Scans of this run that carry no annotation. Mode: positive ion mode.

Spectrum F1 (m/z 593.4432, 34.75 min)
591.352:36.4; 579.475:75.0; 491.428:27.3; 447.389:26.5; 421.249:31.4; 387.361:28.4; 385.358:29.9; 377.208:27.3; 343.314:38.6; 341.329:57.2; 329.297:30.7; 310.316:72.7; 309.183:47.3; 299.293:100.0

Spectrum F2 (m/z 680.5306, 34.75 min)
680.533:100.0; 678.523:3.9; 677.712:3.6; 664.374:2.5; 663.506:4.8; 341.345:5.3; 331.251:5.1; 312.310:4.6; 311.290:23.0; 309.185:3.5; 297.259:2.7; 293.706:3.2; 270.767:3.3; 81.062:2.6

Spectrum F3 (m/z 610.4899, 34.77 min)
610.491:65.4; 608.610:38.6; 608.452:20.8; 595.446:30.5; 594.468:68.8; 593.466:100.0; 415.253:32.5; 341.333:32.2; 341.190:79.5; 312.284:20.8; 311.284:30.9; 309.277:78.5; 295.167:33.5; 283.162:19.1

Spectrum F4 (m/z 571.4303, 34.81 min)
571.425:100.0; 569.504:13.9; 568.437:24.7; 553.426:15.5; 547.344:19.1; 513.404:14.4; 457.305:13.1; 421.258:12.9; 385.377:13.9; 371.231:49.2; 365.298:16.7; 341.351:27.1; 312.236:13.4; 133.079:15.2

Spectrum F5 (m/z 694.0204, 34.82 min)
691.665:29.4; 482.337:31.7; 465.332:48.4; 447.303:33.0; 411.271:33.0; 408.325:39.8; 407.289:59.3; 369.363:72.8; 367.258:28.5; 311.310:36.7; 309.284:35.3; 283.271:29.0; 262.191:40.3; 255.236:100.0

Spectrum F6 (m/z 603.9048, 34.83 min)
602.086:13.1; 601.477:100.0; 569.475:10.6; 563.417:10.6; 432.308:9.9; 391.156:10.6; 385.372:15.6; 383.281:10.2; 341.398:9.4; 313.242:11.6; 305.228:11.1; 264.124:9.7; 263.085:12.1; 140.076:9.9

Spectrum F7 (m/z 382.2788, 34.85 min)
382.276:100.0; 380.325:0.7; 128.035:0.5; 127.033:1.1; 126.033:17.5; 100.020:0.5; 99.021:6.1

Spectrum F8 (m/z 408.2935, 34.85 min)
408.292:100.0; 127.038:1.0; 126.034:14.4; 99.021:2.6; 97.993:0.5; 97.009:0.8

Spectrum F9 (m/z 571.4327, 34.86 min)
571.439:50.3; 569.444:26.3; 569.339:24.8; 568.477:25.5; 485.320:24.8; 415.241:35.0; 385.373:37.2; 371.220:100.0; 341.336:55.9; 327.202:25.9; 309.195:50.7; 297.301:24.8; 283.202:36.1; 133.085:62.4

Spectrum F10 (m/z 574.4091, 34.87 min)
572.462:53.2; 571.480:58.1; 558.497:72.5; 547.322:69.3; 508.105:45.2; 451.237:50.0; 441.278:100.0; 421.243:62.1; 377.207:48.4; 371.203:55.7; 341.340:85.5; 303.137:58.1; 265.184:47.6; 133.083:54.0

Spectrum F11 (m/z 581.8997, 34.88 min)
579.678:48.2; 579.436:100.0; 578.658:58.8; 549.442:48.2; 537.505:48.2; 531.380:49.4; 447.302:57.7; 445.037:48.2; 418.402:51.7; 371.234:91.7; 309.151:54.1; 287.142:47.1; 282.280:57.7; 119.076:54.1

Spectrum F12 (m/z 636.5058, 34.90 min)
636.502:100.0; 634.448:10.3; 633.489:5.7; 619.474:7.2; 618.588:4.0; 603.408:3.3; 528.443:3.3; 472.327:3.2; 437.298:3.2; 376.301:3.6; 367.238:3.2; 334.280:3.2; 331.264:5.1; 95.077:5.4

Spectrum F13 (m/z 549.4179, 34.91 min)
547.499:43.6; 546.472:14.1; 535.444:30.9; 533.469:19.6; 401.366:17.8; 353.195:19.1; 343.317:50.3; 342.335:15.6; 341.331:33.7; 298.348:100.0; 285.278:40.1; 283.305:25.8; 283.180:14.0; 120.043:23.5

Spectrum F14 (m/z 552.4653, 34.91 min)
550.625:100.0; 550.414:3.0; 549.511:3.4; 536.466:2.8; 535.456:6.3; 371.243:2.2; 344.332:4.6; 343.319:20.4; 341.341:3.7; 309.182:2.1; 299.341:6.8; 298.344:14.1; 286.287:5.5; 285.272:13.0

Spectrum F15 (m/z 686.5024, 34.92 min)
684.625:25.9; 683.718:13.6; 667.613:17.3; 524.395:22.6; 503.314:28.2; 482.360:15.9; 447.413:15.5; 391.276:16.2; 283.288:21.0; 277.711:17.1; 273.177:23.3; 269.205:15.9; 265.201:21.5; 101.054:100.0

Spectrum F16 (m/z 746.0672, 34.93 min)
743.580:100.0; 742.577:52.0; 523.386:38.7; 465.339:41.3; 408.284:45.3; 407.315:44.0; 399.381:40.0; 348.869:39.3; 338.215:37.3; 329.288:48.7; 291.202:66.6; 285.286:40.7; 175.134:37.3; 117.082:64.0

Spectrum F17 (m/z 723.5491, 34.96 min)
721.529:14.6; 720.603:9.2; 407.318:8.9; 349.266:16.3; 341.338:10.0; 335.257:12.1; 325.202:9.7; 312.293:18.7; 311.292:100.0; 297.264:14.1; 291.226:19.4; 270.725:12.5; 269.179:8.7; 265.172:9.0

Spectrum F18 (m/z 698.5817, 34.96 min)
698.575:100.0; 696.534:33.2; 681.520:29.0; 505.340:15.3; 447.307:12.4; 432.372:17.5; 431.388:12.0; 373.335:22.5; 369.343:12.9; 340.327:18.1; 315.285:38.0; 311.287:19.2; 309.277:14.0; 272.184:21.0

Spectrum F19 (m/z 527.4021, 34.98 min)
525.502:24.5; 525.387:29.1; 524.567:40.1; 524.440:31.2; 510.380:26.2; 459.302:22.8; 398.232:20.3; 385.364:25.3; 384.736:17.7; 363.241:18.6; 353.367:20.3; 327.203:100.0; 298.153:18.1; 283.171:32.9

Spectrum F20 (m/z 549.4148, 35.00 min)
547.481:16.3; 546.470:26.1; 531.392:13.0; 505.434:16.9; 503.268:12.8; 442.249:11.3; 385.375:15.9; 343.318:100.0; 325.204:10.3; 299.336:24.1; 298.351:77.0; 285.288:36.0; 133.088:10.7; 120.036:13.0

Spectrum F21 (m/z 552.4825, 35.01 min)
550.624:100.0; 550.395:3.2; 550.231:2.7; 549.527:3.2; 535.473:3.8; 401.363:4.2; 344.315:8.1; 343.317:14.9; 341.358:2.8; 299.346:5.3; 298.343:16.5; 297.323:2.8; 286.292:2.8; 285.279:8.5

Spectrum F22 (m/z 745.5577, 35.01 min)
743.625:100.0; 742.590:85.8; 581.454:26.8; 547.328:29.8; 545.357:29.8; 465.352:35.4; 435.351:30.8; 425.325:45.5; 407.289:27.3; 369.378:48.0; 357.315:29.8; 341.338:32.8; 329.310:33.3; 292.230:34.8

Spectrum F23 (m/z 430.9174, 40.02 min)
429.304:28.7; 416.124:9.6; 415.122:9.8; 403.174:5.1; 392.157:5.1; 317.179:5.2; 311.282:19.4; 302.201:6.7; 294.941:55.5; 292.939:5.0; 158.965:100.0; 112.083:6.3; 95.080:6.0; 90.975:7.4

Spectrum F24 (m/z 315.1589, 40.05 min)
313.370:11.4; 313.234:100.0; 313.073:11.4; 302.810:18.6; 161.967:22.9; 153.060:51.4; 132.071:15.7; 107.080:27.1

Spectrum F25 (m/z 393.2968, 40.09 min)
393.294:100.0; 372.065:4.5; 369.728:4.7; 359.217:6.8; 350.008:5.0; 329.888:7.4; 329.064:4.4; 281.167:6.7; 259.162:4.7; 207.850:8.3; 174.951:2.9; 149.022:10.5; 121.030:7.3; 91.043:5.8

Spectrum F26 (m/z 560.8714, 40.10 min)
503.302:61.8; 490.904:98.5; 441.330:100.0; 413.265:64.7; 405.007:66.2; 394.896:66.2; 389.031:50.0; 334.027:50.0; 315.278:48.5; 314.867:64.7; 294.922:47.1; 285.219:52.9; 283.132:63.2; 266.175:66.2

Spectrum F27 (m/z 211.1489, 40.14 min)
169.067:7.3; 155.089:7.1; 140.044:5.7; 138.127:17.7; 128.940:6.8; 118.063:6.5; 116.049:21.2; 115.052:100.0; 113.031:7.6; 104.046:5.8; 98.053:62.1; 97.028:6.0; 95.082:6.8; 91.062:5.8

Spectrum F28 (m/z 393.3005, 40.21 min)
393.297:100.0; 336.191:4.2; 329.175:4.5; 328.049:4.2; 323.273:5.3; 323.057:4.6; 305.184:5.0; 282.033:4.4; 259.068:5.0; 149.021:11.4; 122.028:4.7; 117.989:4.4; 109.103:5.5; 107.078:9.7

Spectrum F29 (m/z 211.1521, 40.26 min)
169.073:7.8; 142.039:6.0; 141.059:7.6; 140.058:17.3; 139.138:6.4; 139.042:8.1; 138.117:6.7; 131.070:6.0; 116.062:12.5; 115.049:100.0; 114.090:7.1; 102.084:6.5; 98.057:27.8; 97.075:7.6

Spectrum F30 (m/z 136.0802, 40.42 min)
133.066:13.9; 120.042:100.0; 92.396:3.0; 92.043:81.7; 91.694:8.4; 91.292:4.0; 66.674:9.4

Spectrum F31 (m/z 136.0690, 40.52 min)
120.041:69.6; 110.063:34.8; 92.055:57.4; 91.049:100.0

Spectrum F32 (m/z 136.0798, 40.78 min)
120.143:7.9; 120.038:100.0; 93.987:6.6; 92.050:14.8; 91.047:26.3

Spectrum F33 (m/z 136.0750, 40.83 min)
122.424:5.9; 120.570:4.2; 120.043:100.0; 119.542:6.7; 108.043:14.7; 92.412:4.6; 92.043:64.7; 91.222:6.3; 91.179:3.4; 91.131:3.8; 90.768:8.8

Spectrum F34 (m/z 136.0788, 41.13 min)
120.045:92.8; 119.895:3.9; 92.046:100.0; 91.014:11.7

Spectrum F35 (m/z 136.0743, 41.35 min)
120.044:91.4; 119.977:9.3; 117.046:26.7; 96.990:6.7; 92.040:100.0; 91.983:12.0; 91.930:15.3; 91.041:92.7

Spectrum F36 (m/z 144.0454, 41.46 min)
114.027:16.1; 113.023:100.0; 112.030:12.9; 99.019:16.1; 77.976:9.0

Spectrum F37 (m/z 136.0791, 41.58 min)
121.035:5.6; 120.043:100.0; 119.916:8.0; 92.884:3.5; 92.044:26.2; 91.048:26.6; 68.055:8.4

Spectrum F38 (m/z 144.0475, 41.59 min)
144.049:35.6; 126.029:3.4; 114.024:10.1; 113.023:100.0; 112.007:9.4; 100.119:3.0; 99.016:8.4

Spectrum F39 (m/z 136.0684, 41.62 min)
120.042:100.0; 119.915:2.3; 92.046:28.8; 91.051:19.2; 90.035:11.6

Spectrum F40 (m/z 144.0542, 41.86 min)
144.055:13.0; 126.130:7.1; 126.031:28.6; 113.025:100.0; 112.016:43.8; 99.016:38.8; 98.005:17.4

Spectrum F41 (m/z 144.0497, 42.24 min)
126.027:17.9; 115.016:9.5; 114.000:11.5; 113.024:100.0; 112.032:29.4; 99.011:9.5; 98.000:15.5; 91.047:5.7

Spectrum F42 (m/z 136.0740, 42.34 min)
120.042:100.0; 118.067:15.6; 104.053:14.1; 92.041:44.3; 91.053:25.5

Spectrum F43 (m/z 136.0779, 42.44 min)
121.160:5.6; 120.041:57.1; 94.070:16.0; 92.043:63.6; 91.048:100.0; 89.023:17.3

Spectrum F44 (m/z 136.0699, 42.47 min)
120.035:29.8; 92.042:16.2; 91.189:2.9; 91.048:100.0

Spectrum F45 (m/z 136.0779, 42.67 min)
124.696:10.4; 120.301:7.3; 120.063:25.9; 92.043:100.0; 91.053:47.7; 57.691:5.2

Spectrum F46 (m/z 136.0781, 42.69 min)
126.890:19.0; 122.911:9.5; 120.040:100.0; 119.939:12.7; 92.044:54.8; 91.048:96.8

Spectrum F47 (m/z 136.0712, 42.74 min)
121.346:5.6; 120.041:100.0; 92.042:23.4; 91.046:24.9; 90.668:4.1

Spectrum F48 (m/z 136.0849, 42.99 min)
122.155:3.6; 120.040:100.0; 93.059:17.0; 92.913:4.0; 92.042:45.5; 91.044:40.6

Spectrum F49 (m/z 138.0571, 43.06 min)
121.057:25.8; 120.876:4.3; 120.045:86.0; 114.038:16.1; 98.084:24.7; 94.042:8.6; 93.047:20.4; 92.130:6.5; 92.042:65.0; 91.977:12.9; 91.049:100.0

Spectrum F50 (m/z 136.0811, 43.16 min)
120.039:100.0; 93.124:7.2; 92.041:61.3; 91.052:34.2

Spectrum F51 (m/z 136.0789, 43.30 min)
120.038:73.8; 118.758:37.7; 92.220:9.2; 92.136:10.0; 92.037:100.0; 91.047:36.2; 78.770:10.8

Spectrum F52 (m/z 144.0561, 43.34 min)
122.990:4.0; 121.082:6.9; 115.034:17.3; 114.026:11.9; 113.024:100.0; 112.015:34.3; 100.010:9.0; 99.029:15.2

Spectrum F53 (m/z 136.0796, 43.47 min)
121.072:24.9; 120.042:48.2; 110.060:20.2; 92.874:4.1; 92.047:100.0; 91.047:58.0

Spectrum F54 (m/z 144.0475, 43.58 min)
144.050:17.8; 128.026:15.8; 126.031:19.3; 117.129:7.9; 115.013:15.8; 114.007:15.8; 113.027:100.0; 112.018:59.4; 98.003:19.8

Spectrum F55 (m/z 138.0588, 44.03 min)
121.051:14.1; 120.037:100.0; 92.121:7.4; 92.040:32.7; 91.047:14.1; 76.966:16.9; 72.101:6.0

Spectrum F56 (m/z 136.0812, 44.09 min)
124.144:7.0; 120.139:5.9; 120.049:17.8; 92.044:35.7; 91.044:100.0; 87.912:4.9

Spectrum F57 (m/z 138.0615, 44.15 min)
123.051:12.2; 120.041:100.0; 94.046:6.3; 92.959:2.7; 92.048:44.8

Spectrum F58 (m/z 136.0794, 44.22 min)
120.047:42.7; 119.926:5.0; 110.059:12.6; 92.043:100.0; 91.050:11.4; 74.074:6.7

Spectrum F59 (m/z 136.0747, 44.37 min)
120.046:100.0; 119.923:3.6; 119.133:7.3; 110.050:24.2; 92.046:35.8; 91.060:24.2

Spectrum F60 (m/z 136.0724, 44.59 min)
120.044:97.7; 118.079:9.4; 92.042:100.0; 91.043:88.8

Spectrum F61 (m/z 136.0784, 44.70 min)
120.046:100.0; 92.040:60.3; 91.049:84.0; 68.993:12.3

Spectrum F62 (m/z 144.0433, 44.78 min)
126.034:15.8; 114.034:10.4; 113.845:7.9; 113.020:100.0; 112.025:43.3; 98.003:20.4; 94.986:16.2

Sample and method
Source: Bacillus velezensis
Mass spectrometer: micrOTOF-Q II
Preparation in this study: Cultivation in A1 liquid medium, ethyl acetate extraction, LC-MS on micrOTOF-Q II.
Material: culture extract
Extract: ethyl acetate
Medium: A1 liquid medium
Title: Dataset Creation from GNPS Molcular Networking - LOTE03
Tags: Marine, Bacteria
